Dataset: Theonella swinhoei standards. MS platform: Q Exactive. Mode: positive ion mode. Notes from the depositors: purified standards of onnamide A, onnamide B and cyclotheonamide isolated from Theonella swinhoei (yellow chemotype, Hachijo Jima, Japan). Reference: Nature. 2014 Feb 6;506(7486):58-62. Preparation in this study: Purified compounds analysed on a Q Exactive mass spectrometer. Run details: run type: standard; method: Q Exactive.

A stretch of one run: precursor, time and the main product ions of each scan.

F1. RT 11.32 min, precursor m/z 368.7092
79.0537,0.021
107.0854,0.040
117.8767,0.026
125.0958,0.036
135.0801,0.173
152.9095,0.023
153.0908,0.118
158.0915,0.050
163.0758,0.032
175.1189,0.097
181.0856,1.000
182.0896,0.088
198.1124,0.118
325.1852,0.037

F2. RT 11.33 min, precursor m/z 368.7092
70.9653,0.026
82.9075,0.023
86.0473,0.025
86.1080,0.025
107.0863,0.049
109.1012,0.028
111.0801,0.023
121.0646,0.034
125.0961,0.055
135.0802,0.145
153.0904,0.046
158.0925,0.028
175.1189,0.113
181.0855,1.000
182.0889,0.109
198.1131,0.092

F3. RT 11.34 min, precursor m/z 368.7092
57.0708,0.026
60.9621,0.025
91.0542,0.026
92.0470,0.068
96.0145,0.031
107.0853,0.038
112.0866,0.040
125.0959,0.059
135.0804,0.219
140.1848,0.027
146.1521,0.031
153.0905,0.072
175.1188,0.059
181.0856,1.000
182.0887,0.132
198.1122,0.073
235.1721,0.031

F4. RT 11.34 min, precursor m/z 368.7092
70.0658,0.022
98.9757,0.025
100.0238,0.022
107.0856,0.033
109.1011,0.026
112.0942,0.022
112.9149,0.021
121.0648,0.029
125.0961,0.040
135.0802,0.164
153.0903,0.095
158.0914,0.048
175.1190,0.090
181.0854,1.000
182.0891,0.128
198.1125,0.129

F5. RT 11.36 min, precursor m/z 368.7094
70.0655,0.030
79.0546,0.035
92.0385,0.070
97.0290,0.036
107.0861,0.036
125.0961,0.058
127.9834,0.027
135.0801,0.195
139.1189,0.033
153.0908,0.029
158.0919,0.050
175.1187,0.120
181.0855,1.000
182.0889,0.150
198.1119,0.167
202.0470,0.030
243.7551,0.035
295.1161,0.031

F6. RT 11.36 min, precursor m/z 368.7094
53.0443,0.020
70.9331,0.023
107.0860,0.041
112.0866,0.024
125.0960,0.098
135.0806,0.187
153.0911,0.043
158.0922,0.031
163.0750,0.026
175.1198,0.035
181.0855,1.000
182.0893,0.123
198.1120,0.092
199.1155,0.032
210.1256,0.030

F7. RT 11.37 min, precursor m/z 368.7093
70.0656,0.043
92.0388,0.050
107.0859,0.036
125.0962,0.030
135.0802,0.232
153.0909,0.057
158.0916,0.037
175.1178,0.109
181.0855,1.000
182.0892,0.130
198.1122,0.148
199.1147,0.037

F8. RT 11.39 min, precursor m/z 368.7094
57.0775,0.026
74.0020,0.026
107.0856,0.043
125.0960,0.112
135.0799,0.172
153.0905,0.052
175.1187,0.147
181.0854,1.000
182.0888,0.109
198.1122,0.147
259.8546,0.027
283.7387,0.031

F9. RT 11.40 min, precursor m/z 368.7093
70.0657,0.029
107.0855,0.062
125.0959,0.054
134.9361,0.028
135.0802,0.216
149.1602,0.030
153.0904,0.049
158.0919,0.074
163.0747,0.043
175.1192,0.122
181.0853,1.000
182.0883,0.060
198.1122,0.130
253.0056,0.035
335.7092,0.031

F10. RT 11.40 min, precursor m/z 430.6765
70.0658,0.044
92.0461,0.036
107.0855,0.057
125.0961,0.055
135.0803,0.264
153.0907,0.183
181.0855,1.000
182.0884,0.055
198.1118,0.183
250.0206,0.032

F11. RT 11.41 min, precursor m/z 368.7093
62.0911,0.027
70.0659,0.030
87.0307,0.028
122.8948,0.030
125.0594,0.033
125.0958,0.056
135.0806,0.230
153.0904,0.042
158.0912,0.039
158.1796,0.029
163.0742,0.042
173.0605,0.028
175.1180,0.126
181.0856,1.000
182.0889,0.115
183.0904,0.033
198.1116,0.116

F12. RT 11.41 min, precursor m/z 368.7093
73.8829,0.030
84.0707,0.024
107.0858,0.064
115.0991,0.032
125.0961,0.056
133.1009,0.031
135.0803,0.194
153.0907,0.118
158.0920,0.063
175.1185,0.130
181.0854,1.000
182.0887,0.065
198.1123,0.116
249.2115,0.030

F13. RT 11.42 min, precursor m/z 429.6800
70.0657,0.088
83.0155,0.039
107.0851,0.048
125.0959,0.084
135.0802,0.228
153.0904,0.089
175.1194,0.067
181.0856,1.000
182.0892,0.046
185.0925,0.043
198.1121,0.179
416.3686,0.059

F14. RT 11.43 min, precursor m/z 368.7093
54.9819,0.022
70.0653,0.024
107.0856,0.041
111.0802,0.030
113.1018,0.023
125.0957,0.039
135.0804,0.188
151.0746,0.031
153.0905,0.122
158.0916,0.028
175.1191,0.083
181.0855,1.000
182.0891,0.090
198.1116,0.085
200.8705,0.022
265.9471,0.023
268.8229,0.031

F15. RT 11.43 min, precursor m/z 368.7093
70.0658,0.029
107.0857,0.059
125.0959,0.055
135.0802,0.148
153.0905,0.044
163.0746,0.045
175.1187,0.132
181.0853,1.000
182.0883,0.104
198.1118,0.106
238.7839,0.027

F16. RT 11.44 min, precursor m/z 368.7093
63.0962,0.027
70.0657,0.029
107.0860,0.047
125.0958,0.039
135.0799,0.217
153.0909,0.057
158.0923,0.040
163.0754,0.056
175.1186,0.042
181.0855,1.000
182.0889,0.057
198.1113,0.128

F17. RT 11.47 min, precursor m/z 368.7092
70.0652,0.021
81.0624,0.022
107.0860,0.033
125.0957,0.100
126.0933,0.021
133.0635,0.025
135.0801,0.219
148.1415,0.021
153.0903,0.044
158.0918,0.043
163.0754,0.023
175.1180,0.106
181.0854,1.000
182.0891,0.104
198.1118,0.108
276.1312,0.025
348.0755,0.023

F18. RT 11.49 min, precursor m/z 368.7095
70.0657,0.043
83.0488,0.023
92.0386,0.052
107.0857,0.047
125.0963,0.029
135.0801,0.162
153.0909,0.050
158.0923,0.045
175.1186,0.107
181.0855,1.000
182.0892,0.113
198.1123,0.161
238.9171,0.027
304.1647,0.026
310.2318,0.025
362.3361,0.028

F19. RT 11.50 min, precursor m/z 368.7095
107.0853,0.043
112.0864,0.020
125.0587,0.026
125.0960,0.104
135.0803,0.237
153.0908,0.096
158.0923,0.051
163.0751,0.036
175.1187,0.095
181.0855,1.000
182.0891,0.099
198.1121,0.127

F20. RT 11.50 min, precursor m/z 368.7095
70.0657,0.028
101.1375,0.022
107.0858,0.041
120.0897,0.023
125.0961,0.090
135.0802,0.163
153.0906,0.155
158.0918,0.035
163.0749,0.041
175.1187,0.094
181.0856,1.000
182.0892,0.143
198.1123,0.138
216.8463,0.031

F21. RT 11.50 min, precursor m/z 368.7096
107.0855,0.047
112.0862,0.033
125.0957,0.041
129.9250,0.028
129.9357,0.026
135.0802,0.192
142.1739,0.029
153.0905,0.107
158.0914,0.033
163.0748,0.039
175.1188,0.050
176.8074,0.029
181.0854,1.000
182.0888,0.161
198.1128,0.092
208.0423,0.026
216.9822,0.028
310.8543,0.030

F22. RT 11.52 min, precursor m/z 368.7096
70.0659,0.029
92.0458,0.084
107.0858,0.041
125.0959,0.041
135.0805,0.187
153.0907,0.050
163.0742,0.023
175.1185,0.113
181.0856,1.000
182.0887,0.144
198.1122,0.097
203.1385,0.020
251.7854,0.022

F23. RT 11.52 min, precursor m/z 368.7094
95.0855,0.034
123.0799,0.020
125.0960,0.093
135.0802,0.155
153.0907,0.076
158.0926,0.031
163.0747,0.043
175.1185,0.125
181.0855,1.000
182.0888,0.124
188.8862,0.024
198.1120,0.128
283.9166,0.024
366.7471,0.021

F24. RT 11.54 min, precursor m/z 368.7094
107.0611,0.027
107.0855,0.061
125.0961,0.052
135.0803,0.216
153.0910,0.055
158.0918,0.040
163.0750,0.031
175.1184,0.136
181.0855,1.000
182.0889,0.041
198.1114,0.116
323.7686,0.032
344.7969,0.029

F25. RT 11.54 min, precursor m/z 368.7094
58.9917,0.023
82.0133,0.022
92.9572,0.022
107.0856,0.042
125.0962,0.038
135.0802,0.178
144.9379,0.024
148.8875,0.024
153.0905,0.107
158.0920,0.042
170.9681,0.023
175.1190,0.124
181.0855,1.000
182.0887,0.059
198.1122,0.102

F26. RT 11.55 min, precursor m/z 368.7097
67.0551,0.024
70.0658,0.040
81.9746,0.025
107.0859,0.061
112.0871,0.026
125.0962,0.059
135.0804,0.211
143.8535,0.028
153.0907,0.051
158.0919,0.052
175.1187,0.101
181.0856,1.000
182.0892,0.114
198.1117,0.110
292.8261,0.024

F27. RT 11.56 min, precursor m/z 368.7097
70.0657,0.044
80.9111,0.023
85.9388,0.022
107.0859,0.046
121.0650,0.031
125.0958,0.042
135.0801,0.221
153.0907,0.096
158.0914,0.037
163.0748,0.031
175.1188,0.123
181.0855,1.000
182.0894,0.139
197.7901,0.028
198.1120,0.181
208.1158,0.025

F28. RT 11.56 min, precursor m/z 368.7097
70.0656,0.035
92.0461,0.026
107.0857,0.048
112.0869,0.030
125.0962,0.048
135.0802,0.172
153.0906,0.094
158.0926,0.046
175.1181,0.098
181.0855,1.000
182.0056,0.024
182.0889,0.102
198.1125,0.099
325.1894,0.025

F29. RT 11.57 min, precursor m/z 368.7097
107.0854,0.024
125.0958,0.056
135.0804,0.166
139.0409,0.023
153.0906,0.030
158.0919,0.038
163.0751,0.028
175.1185,0.101
181.0856,1.000
182.0889,0.109
198.1125,0.095

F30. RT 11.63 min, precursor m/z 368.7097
70.0658,0.041
107.0855,0.047
109.1008,0.033
125.0959,0.051
135.0802,0.180
137.0954,0.026
153.0907,0.125
158.0917,0.028
175.1189,0.110
181.0856,1.000
182.0891,0.117
198.1123,0.109
261.7191,0.027
269.1791,0.028
298.2676,0.028

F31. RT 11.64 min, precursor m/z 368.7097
61.0929,0.020
93.0700,0.026
95.0860,0.022
107.0857,0.100
125.0959,0.106
135.0803,0.176
153.0906,0.050
156.1666,0.025
158.0918,0.041
163.0750,0.033
175.1183,0.130
176.1061,0.027
181.0855,1.000
182.0891,0.058
198.1117,0.134
217.9459,0.026
223.0829,0.026
290.1483,0.027

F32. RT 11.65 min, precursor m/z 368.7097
69.0339,0.021
70.0657,0.039
79.0547,0.026
81.0700,0.021
107.0858,0.043
109.1015,0.029
125.0960,0.101
135.0802,0.230
137.0591,0.026
151.0751,0.027
153.0905,0.092
158.0925,0.031
163.0747,0.052
175.1183,0.177
181.0855,1.000
182.0894,0.142
198.1122,0.150
325.1910,0.026

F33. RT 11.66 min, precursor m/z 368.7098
66.0182,0.021
70.0653,0.027
93.0703,0.023
94.9736,0.021
107.0856,0.103
121.0644,0.034
125.0961,0.085
135.0800,0.226
153.0907,0.103
158.0917,0.044
163.0753,0.024
170.0642,0.024
175.1186,0.123
181.0854,1.000
182.0889,0.158
198.1124,0.094
336.7466,0.024

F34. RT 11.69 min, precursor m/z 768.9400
158.0923,0.170
163.0748,0.129
175.1187,0.333
181.0853,0.561
459.2583,0.296
491.2857,0.516
492.2892,0.217
508.3123,0.485
509.2976,0.543
510.3000,0.132
539.3051,0.156
582.3110,0.560
583.3134,0.246
688.3911,0.139
706.4003,0.497
707.4053,0.254
736.4102,1.000
737.4115,0.554

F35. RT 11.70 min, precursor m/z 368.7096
107.0856,0.084
125.0961,0.098
135.0803,0.192
151.0749,0.028
153.0906,0.098
163.0746,0.042
175.1180,0.105
181.0855,1.000
182.0889,0.122
198.1119,0.140

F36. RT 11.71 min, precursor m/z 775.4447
125.0960,0.059
135.0803,0.112
153.0904,0.084
163.0751,0.054
175.1180,0.084
181.0854,1.000
182.0888,0.112
198.1120,0.078
481.2736,0.056
491.2863,0.069
509.2956,0.064
520.3097,0.058
521.2984,0.062
614.3502,0.049
706.4019,0.060
718.4000,0.090
719.4028,0.047
736.4092,0.100

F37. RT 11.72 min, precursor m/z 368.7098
70.0655,0.025
107.0859,0.029
108.0641,0.021
119.0857,0.022
124.9977,0.021
125.0958,0.047
135.0806,0.164
142.0395,0.023
153.0908,0.071
158.0920,0.086
163.0733,0.024
175.1180,0.045
181.0857,1.000
182.0889,0.107
198.1123,0.130
229.7668,0.022

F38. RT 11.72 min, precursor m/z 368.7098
69.0339,0.022
70.0656,0.024
88.0159,0.022
92.0459,0.091
95.0854,0.026
107.0857,0.047
109.0644,0.024
123.0797,0.024
125.0959,0.129
135.0804,0.260
153.0907,0.149
163.0742,0.031
175.1187,0.101
181.0855,1.000
182.0891,0.110
198.1118,0.102
294.3228,0.025
313.3109,0.024

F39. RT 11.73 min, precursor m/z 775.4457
135.0800,0.110
153.0909,0.040
158.0922,0.034
163.0751,0.061
175.1187,0.088
180.1016,0.035
181.0854,1.000
182.0888,0.132
198.1117,0.081
491.2853,0.079
582.3107,0.060
604.8416,0.075
605.3409,0.035
613.8517,0.078
706.4025,0.063
718.4006,0.079
719.4027,0.036
736.4157,0.135

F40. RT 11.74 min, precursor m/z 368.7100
70.0657,0.029
107.0855,0.092
109.1012,0.022
121.0652,0.021
125.0961,0.035
135.0803,0.230
153.0906,0.082
158.0927,0.039
163.0746,0.039
175.1189,0.080
181.0854,1.000
182.0892,0.122
193.8329,0.020
198.1121,0.120

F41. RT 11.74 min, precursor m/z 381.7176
55.0549,0.020
107.0854,0.039
112.0876,0.024
112.9307,0.021
125.0961,0.053
133.0654,0.032
135.0803,0.188
153.0906,0.056
175.1185,0.151
181.0855,1.000
182.0888,0.119
196.0938,0.030
198.1118,0.183

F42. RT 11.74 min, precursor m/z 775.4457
125.0963,0.069
135.0804,0.093
153.0907,0.061
163.0751,0.059
175.1189,0.075
181.0855,1.000
182.0889,0.110
198.1121,0.080
489.7844,0.078
491.2848,0.032
497.2832,0.031
505.7945,0.032
520.3038,0.036
582.3112,0.063
706.4045,0.060
718.3964,0.086
736.4099,0.110
737.4081,0.067

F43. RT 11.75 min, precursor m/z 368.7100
70.0657,0.049
92.0383,0.021
107.0855,0.078
111.0802,0.045
125.0959,0.053
135.0803,0.221
153.0908,0.080
158.0922,0.029
163.0744,0.025
175.1185,0.120
181.0855,1.000
182.0886,0.112
198.1118,0.112

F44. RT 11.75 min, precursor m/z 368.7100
69.0340,0.027
70.0657,0.043
92.0453,0.026
107.0856,0.094
123.0799,0.021
125.0960,0.098
135.0801,0.215
151.0743,0.020
153.0910,0.029
158.0914,0.042
163.0747,0.030
175.1188,0.088
181.0857,1.000
182.0892,0.105
198.1120,0.114
302.1725,0.038
313.8800,0.022

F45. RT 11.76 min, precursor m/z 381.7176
65.0354,0.024
75.0782,0.023
95.0860,0.031
107.0854,0.054
111.0807,0.031
112.0866,0.023
119.0321,0.021
125.0962,0.099
133.0642,0.032
135.0803,0.195
153.0908,0.090
158.0924,0.029
175.1189,0.183
181.0856,1.000
182.0891,0.106
198.1114,0.135
305.8629,0.024

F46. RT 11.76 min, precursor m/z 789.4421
125.0962,0.092
135.0804,0.111
153.0908,0.056
158.0925,0.056
175.1186,0.113
180.1017,0.057
181.0855,1.000
182.0893,0.101
198.1125,0.054
241.1286,0.273
509.2951,0.156
551.3102,0.047
582.3152,0.087
643.8618,0.100
644.3596,0.089
706.3987,0.053
736.4133,0.216
778.4176,0.094

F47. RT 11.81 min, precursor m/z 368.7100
72.9276,0.027
107.0854,0.032
125.0958,0.040
135.0800,0.209
153.0909,0.056
158.0922,0.043
175.1185,0.062
181.0855,1.000
182.0890,0.046
198.1122,0.040
367.2086,0.327

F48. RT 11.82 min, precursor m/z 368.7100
69.0340,0.028
70.0658,0.027
93.0707,0.028
107.0856,0.049
122.8513,0.025
125.0960,0.052
135.0802,0.220
144.1299,0.024
153.0906,0.107
175.1186,0.108
181.0854,1.000
182.0892,0.136
198.1124,0.108
274.2843,0.028
298.0746,0.026
325.1870,0.031
329.0736,0.026
367.2080,0.159

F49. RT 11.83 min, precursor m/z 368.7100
70.0655,0.036
107.0855,0.090
112.0872,0.022
125.0596,0.027
125.0960,0.042
135.0799,0.175
153.0907,0.089
158.0920,0.032
163.0751,0.043
175.1185,0.128
181.0856,1.000
182.0886,0.115
198.1122,0.150
325.1864,0.029
367.2078,0.259

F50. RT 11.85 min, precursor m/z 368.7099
92.0459,0.040
107.0856,0.047
125.0958,0.088
135.0800,0.176
153.0906,0.107
158.0923,0.037
163.0747,0.028
175.1183,0.096
181.0854,1.000
182.0888,0.053
198.1124,0.135
237.8940,0.023
367.2090,0.195

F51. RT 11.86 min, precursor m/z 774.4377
125.0962,0.067
135.0804,0.093
153.0905,0.072
163.0749,0.058
175.1185,0.086
180.1013,0.065
181.0854,1.000
182.0892,0.118
198.1117,0.080
215.1131,0.055
459.2585,0.069
491.2840,0.076
509.2954,0.085
582.3146,0.078
706.4021,0.060
716.3838,0.079
736.4047,0.157
737.4164,0.061

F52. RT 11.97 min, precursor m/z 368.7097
59.0499,0.027
95.0860,0.039
107.0858,0.083
109.0642,0.023
111.0806,0.031
123.0803,0.023
124.0870,0.024
125.0961,0.053
135.0803,0.232
151.0743,0.038
153.0906,0.048
158.0916,0.042
175.1186,0.049
181.0855,1.000
182.0891,0.130
198.1123,0.119
209.7841,0.024
367.2075,0.117

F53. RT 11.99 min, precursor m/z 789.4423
125.0963,0.061
135.0803,0.114
153.0908,0.064
163.0749,0.047
175.1192,0.081
180.1018,0.076
181.0856,1.000
182.0889,0.101
198.1121,0.097
505.2858,0.060
521.2957,0.070
530.2997,0.049
566.8102,0.053
618.8342,0.048
634.8511,0.061
643.8541,0.115
644.3593,0.064
644.8602,0.052

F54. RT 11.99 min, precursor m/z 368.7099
107.0859,0.041
112.0871,0.031
115.0863,0.025
121.0649,0.026
125.0963,0.107
135.0802,0.206
151.0748,0.040
153.0908,0.092
158.0920,0.055
158.8304,0.026
163.0747,0.033
175.1191,0.087
181.0856,1.000
182.0893,0.146
198.1126,0.103
229.0550,0.027
232.1728,0.028
367.2079,0.144

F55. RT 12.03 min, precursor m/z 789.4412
125.0962,0.064
135.0802,0.110
153.0908,0.073
163.0752,0.072
175.1187,0.092
180.1014,0.078
181.0854,1.000
182.0884,0.103
198.1120,0.094
509.2941,0.033
519.2814,0.036
521.2982,0.061
530.2963,0.070
612.8383,0.032
635.3530,0.061
642.8449,0.032
643.8588,0.055
736.4147,0.068

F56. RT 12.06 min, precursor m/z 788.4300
135.0802,0.115
153.0909,0.065
163.0750,0.060
175.1193,0.104
180.1015,0.075
181.0855,1.000
182.0893,0.082
198.1122,0.082
215.1128,0.072
491.2845,0.064
508.3120,0.057
509.2959,0.074
530.2976,0.065
531.2809,0.059
582.3126,0.065
643.8625,0.057
736.4074,0.151
737.4108,0.075

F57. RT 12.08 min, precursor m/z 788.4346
125.0962,0.067
135.0803,0.115
153.0907,0.072
163.0750,0.071
175.1186,0.078
180.1018,0.060
181.0855,1.000
182.0890,0.109
198.1120,0.098
215.1134,0.078
491.2881,0.082
508.3141,0.079
509.2987,0.087
549.2919,0.064
582.3122,0.095
706.3997,0.096
736.4106,0.225
737.4110,0.074

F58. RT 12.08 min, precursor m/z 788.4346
125.0960,0.097
135.0803,0.111
153.0907,0.094
163.0753,0.083
175.1189,0.091
180.1015,0.064
181.0855,1.000
182.0892,0.118
198.1122,0.103
215.1136,0.062
459.2609,0.075
491.2836,0.087
509.3042,0.097
582.3138,0.082
706.3989,0.080
736.4111,0.204
737.4160,0.121
776.4050,0.066

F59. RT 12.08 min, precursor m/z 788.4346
125.0964,0.063
135.0801,0.111
153.0909,0.088
175.1187,0.116
180.1016,0.062
181.0855,1.000
182.0890,0.133
198.1121,0.110
215.1132,0.069
459.2580,0.066
491.2863,0.100
508.3133,0.056
509.2983,0.094
582.3144,0.097
706.4013,0.091
736.4117,0.178
737.4075,0.095
776.4095,0.071

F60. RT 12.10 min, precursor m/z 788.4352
125.0963,0.059
135.0802,0.109
153.0910,0.085
175.1195,0.090
180.1014,0.062
181.0855,1.000
182.0888,0.102
198.1122,0.079
459.2569,0.051
491.2840,0.084
504.2785,0.054
508.3106,0.052
509.2971,0.085
520.2902,0.053
582.3105,0.058
706.4005,0.073
736.4109,0.171
737.4102,0.095
